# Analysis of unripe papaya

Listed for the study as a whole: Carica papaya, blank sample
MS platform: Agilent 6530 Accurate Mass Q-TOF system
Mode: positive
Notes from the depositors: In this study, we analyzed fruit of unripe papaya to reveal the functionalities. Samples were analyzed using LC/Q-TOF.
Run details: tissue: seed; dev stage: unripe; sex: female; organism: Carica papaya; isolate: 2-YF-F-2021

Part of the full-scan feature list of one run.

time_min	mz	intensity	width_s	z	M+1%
26.86	127.071	8.1e3	345	-	-
26.93	223.095	4.8e3	6	1	17
26.93	177.053	1.1e4	6	-	-
26.93	149.022	6.1e3	6	-	-
27.05	239.128	6.0e3	4	-	-
27.07	302.305	3.0e4	5	1	21
27.16	151.034	4.5e3	220	-	-
27.19	329.005	1.2e4	6	1	11
27.19	258.278	4.0e3	6	1	24
27.20	327.007	1.3e4	5	-	-
27.21	331.004	4.3e3	4	-	-
27.29	239.128	6.4e3	17	1	19
27.41	239.127	5.9e3	19	-	-
27.50	922.010	6.5e4	1	1	18
27.50	121.051	8.6e3	1	-	-
27.61	219.195	1.4e4	5	-	-
27.61	107.070	7.1e3	6	-	-
27.61	236.222	4.9e3	6	-	-
27.73	433.238	7.6e3	4	1	23
27.74	415.209	3.0e4	5	1	29
27.74	432.235	3.0e4	4	-	-
27.74	446.251	9.0e3	5	1	31
27.75	473.261	4.4e3	5	1	33
27.90	239.126	6.4e3	103	-	-
27.97	111.116	7.3e3	6	-	-
27.97	129.126	1.2e4	6	1	12
28.10	520.335	1.3e4	5	1	28
28.44	432.234	9.2e3	5	-	-
28.44	415.207	8.8e3	5	-	-
28.59	199.167	2.9e4	6	1	14
28.59	111.116	2.0e4	7	-	-
28.59	285.152	5.1e3	6	-	-
28.91	231.156	1.4e4	6	1	19
29.09	163.130	4.9e3	192	-	-
29.12	304.297	3.8e4	6	1	24
29.22	297.079	5.4e3	6	-	-
29.22	223.061	4.7e3	6	-	-
29.35	922.010	5.2e3	1	-	-
29.36	330.334	6.1e3	6	1	27
29.38	163.076	6.1e3	2	1	15
29.41	270.313	4.7e3	8	-	-
29.45	515.362	4.9e3	8	-	-
29.52	493.851	4.6e3	6	2	42
29.53	493.350	8.3e3	7	-	-
29.61	471.337	1.2e4	7	2	55
29.63	522.351	8.8e3	6	1	29
29.70	449.323	1.5e4	7	2	56
29.78	267.157	9.5e3	6	1	20
29.79	427.311	1.6e4	7	2	50
29.89	405.298	1.3e4	7	2	49
29.90	792.562	3.9e3	6	-	-
29.98	748.536	8.6e3	6	1	42
30.07	337.213	5.2e3	5	-	-
30.07	418.291	4.8e3	5	-	-
30.07	405.291	4.1e3	7	-	-
30.08	404.276	7.0e3	6	-	-
30.09	704.510	9.1e3	7	-	-
30.18	660.484	8.0e3	7	1	39
30.30	616.458	7.9e3	7	-	-
30.34	402.354	8.8e3	6	1	27
30.39	207.172	5.7e3	7	-	-
30.41	572.432	9.0e3	7	1	35
30.45	226.214	5.3e3	5	1	21
30.51	528.406	1.0e4	7	1	35
30.52	267.170	7.5e3	5	-	-
30.54	279.229	6.4e3	5	1	21
30.62	484.380	1.1e4	7	1	33
30.71	440.354	1.2e4	7	-	-
30.80	327.075	1.0e4	6	-	-
30.81	396.329	1.1e4	7	-	-
30.90	335.276	3.8e3	6	-	-
30.91	352.303	7.5e3	7	1	27
30.92	308.277	5.9e3	6	-	-
30.92	291.250	4.3e3	7	-	-
30.93	372.344	3.7e3	4	1	20
31.01	247.224	4.5e3	7	1	24
31.13	452.319	1.6e5	6	1	24
31.15	332.328	1.1e4	6	1	28
31.15	284.329	1.1e4	8	-	-
31.16	435.292	4.4e3	6	-	-
31.26	311.162	4.6e3	5	1	28
31.29	295.224	4.6e3	9	-	-
31.61	298.178	6.5e3	6	1	22
31.68	295.224	4.8e3	5	-	-
31.74	293.173	7.1e3	6	-	-
31.96	259.188	1.0e4	6	1	20
32.02	326.375	4.7e3	6	1	29
32.06	371.098	1.7e4	5	1	41
32.06	389.109	1.1e4	5	1	39
32.06	297.080	8.6e3	6	-	-
32.07	365.133	4.6e3	6	-	-
32.08	163.074	2.1e4	9	1	11
32.08	343.151	1.5e4	7	1	27
32.08	360.178	6.0e3	6	1	30
32.08	374.193	6.0e3	7	-	-
32.09	163.130	5.6e3	281	-	-
32.33	522.244	5.9e3	5	-	-
32.39	340.391	2.4e4	5	1	25
32.40	430.385	6.8e3	5	-	-
32.41	261.108	4.1e3	184	-	-
32.45	228.230	1.9e4	6	-	-
32.50	273.183	1.0e4	7	1	20
32.50	226.096	3.9e3	5	1	17
32.62	310.199	4.5e3	9	-	-
32.62	279.157	2.2e5	6	1	17
32.62	149.022	1.1e5	6	1	9
32.62	205.084	7.3e4	6	1	14
32.62	317.113	4.4e3	6	1	25
32.63	301.139	9.1e3	7	1	22
32.90	400.375	4.4e3	6	1	28
32.99	418.292	6.1e3	5	-	-
33.11	312.360	2.5e4	9	-	-
33.12	313.363	6.0e3	8	-	-
33.23	254.246	3.1e4	6	-	-
33.24	255.248	6.1e3	6	-	-
33.27	370.198	1.8e4	5	1	26
33.27	261.108	4.0e3	53	-	-
33.54	369.121	5.2e3	6	1	33
33.55	556.438	4.8e3	7	-	-
33.68	512.411	6.1e3	7	1	31
33.77	468.385	7.2e3	8	-	-
33.79	239.127	7.0e3	313	1	18
33.89	424.359	9.5e3	7	-	-
33.91	434.271	2.1e4	6	-	-
33.91	441.185	8.2e3	6	1	27
33.91	403.229	7.6e4	5	1	22
33.91	329.157	1.5e4	5	-	-
33.92	425.211	1.9e4	6	1	24
33.93	435.276	5.5e3	6	-	-
33.98	289.235	1.0e4	6	-	-
33.99	380.334	1.3e4	7	1	23
33.99	306.263	5.8e3	6	1	22
34.01	363.307	3.9e3	7	-	-
34.02	337.312	4.7e3	6	-	-
34.03	336.309	2.2e4	6	-	-
34.04	319.281	1.0e4	7	-	-
34.06	280.260	1.5e4	6	1	19
34.07	304.246	1.2e4	7	-	-
34.07	111.116	6.1e3	6	-	-
34.08	199.167	1.4e4	7	-	-
34.08	287.219	1.0e4	7	1	19
34.10	292.282	6.5e3	7	1	22
34.13	275.255	9.2e3	7	-	-
34.30	506.249	9.5e3	5	1	37
34.30	489.223	2.0e4	5	1	33
34.31	547.275	5.6e3	5	1	41
34.34	339.229	7.6e3	5	-	-
34.37	388.390	1.6e4	5	1	35
34.51	445.117	4.0e3	5	1	45
34.56	268.263	4.3e3	5	1	26
34.57	279.158	4.8e3	36	-	-
34.60	420.317	1.2e4	20	-	-
34.65	340.392	6.3e4	9	1	25
34.66	415.044	7.6e3	1	-	-
34.66	121.051	4.5e3	1	-	-
34.67	922.010	4.4e3	2	1	18
34.71	352.318	3.7e3	10	1	32
34.87	391.281	4.3e3	60	-	-
34.88	177.125	6.7e3	6	-	-
34.88	357.240	4.4e3	6	-	-
34.98	239.127	6.5e3	30	-	-
35.03	163.130	4.2e3	64	-	-
35.11	350.324	4.9e3	14	-	-
35.23	239.127	6.5e3	41	1	16
35.26	256.261	6.8e3	6	1	22
35.35	436.184	8.3e3	6	1	28
35.35	398.230	3.6e5	5	1	25
35.35	149.022	2.2e4	7	1	9
35.35	420.212	1.2e4	6	1	29
35.35	456.282	2.4e4	6	1	34
35.36	498.293	4.3e3	5	-	-
35.60	311.162	4.2e3	5	1	29
35.72	327.250	5.8e3	30	1	24
35.73	502.406	4.7e3	17	-	-
35.80	368.422	5.7e5	7	1	27
35.81	292.197	4.7e3	7	-	-
35.82	282.277	5.5e4	6	1	19
35.82	161.058	7.6e3	5	1	12
35.82	179.068	3.1e4	6	-	-
35.82	291.193	2.4e4	6	-	-
35.94	628.370	5.0e3	89	-	-
35.94	419.312	7.5e4	50	-	-
35.94	488.391	5.6e4	31	1	31
35.96	420.315	2.2e4	50	1	20
36.51	371.098	3.9e3	5	-	-
36.52	554.171	4.1e3	5	1	49
36.58	496.417	4.8e3	7	1	26
36.68	244.189	5.6e3	8	1	20
36.69	226.178	2.3e4	7	1	17
36.69	452.375	1.0e4	16	-	-
36.69	417.365	5.2e3	7	1	29
36.71	444.378	8.5e3	7	-	-
36.74	408.363	4.7e3	8	1	30
36.77	364.339	4.5e3	8	1	26
36.80	432.190	4.4e3	5	-	-
37.00	228.194	3.5e4	7	-	-
37.01	226.178	2.3e4	8	1	18
37.01	244.188	2.4e4	8	1	16
37.01	444.378	1.1e4	9	1	30
37.02	417.364	7.1e3	9	-	-
37.02	229.197	5.6e3	8	-	-
37.07	396.452	4.1e3	14	1	30
37.08	684.197	1.7e4	66	1	64
37.10	687.196	4.0e3	58	-	-
37.65	340.368	4.3e3	7	-	-
38.06	363.250	8.3e3	8	-	-
38.45	628.189	5.5e3	6	-	-
38.61	343.281	5.5e3	6	-	-
38.72	933.766	5.5e3	42	1	66
38.86	511.414	4.3e3	23	-	-
38.94	510.410	1.2e4	21	-	-
39.49	611.179	1.0e4	31	-	-
39.50	612.177	7.3e3	30	-	-
39.58	610.179	1.7e4	31	-	-
39.89	239.127	4.8e3	36	-	-
40.21	371.312	1.1e4	9	1	31
40.26	458.416	6.9e3	23	-	-
40.26	531.403	4.6e3	14	-	-
40.28	485.427	9.1e3	13	-	-
40.30	429.380	4.2e3	18	-	-
40.30	185.115	4.7e3	16	-	-
40.31	427.375	8.5e4	17	1	27
40.31	444.401	3.0e4	17	-	-
40.33	445.404	8.2e3	17	-	-
40.37	391.281	3.9e5	9	1	24
40.37	149.022	4.4e4	9	1	10
40.37	279.156	1.2e4	9	1	19
40.37	449.340	6.5e3	17	1	39
40.37	429.236	6.1e3	10	1	26
40.37	167.032	5.3e3	8	-	-
40.38	422.323	5.4e3	13	-	-
40.39	113.131	8.4e3	9	-	-
40.42	536.160	1.5e4	20	1	51
40.93	702.207	4.3e3	9	1	71
40.99	568.452	6.2e3	29	1	39
41.06	722.505	4.1e3	26	-	-
41.16	663.448	1.4e4	37	-	-
41.20	721.501	7.5e3	29	-	-
41.21	517.425	6.0e3	18	-	-
41.23	516.421	1.8e4	19	-	-
41.23	664.452	7.2e3	35	-	-
41.25	530.437	5.3e3	21	-	-
41.31	339.342	5.5e3	14	-	-
41.33	694.490	6.8e3	29	-	-
41.34	338.339	2.5e4	12	-	-
41.95	922.010	1.9e4	1	-	-
41.99	261.108	4.3e3	42	-	-
42.10	239.127	3.9e3	16	-	-
42.29	163.130	4.6e3	100	-	-
42.29	239.126	3.8e3	37	1	20
42.60	224.988	4.9e3	18	-	-
42.64	111.009	5.3e3	25	-	-
42.65	265.012	3.8e3	19	-	-
42.65	182.961	7.6e3	18	-	-
42.65	110.008	2.6e4	28	-	-
42.65	127.022	1.2e4	28	-	-
42.66	151.033	1.7e4	24	-	-
42.66	112.006	5.3e3	25	-	-
42.66	225.985	4.3e3	17	-	-
42.68	223.986	1.3e4	19	-	-
42.68	168.049	7.9e3	26	-	-
42.90	198.938	6.2e3	29	-	-
42.93	125.985	1.2e4	39	-	-
42.93	143.000	7.1e3	31	-	-
42.93	239.964	4.2e3	24	-	-
42.98	84.959	9.5e3	33	-	-
42.98	214.915	4.2e3	25	-	-
43.27	922.010	1.9e4	1	1	19
43.27	121.051	4.6e3	1	-	-
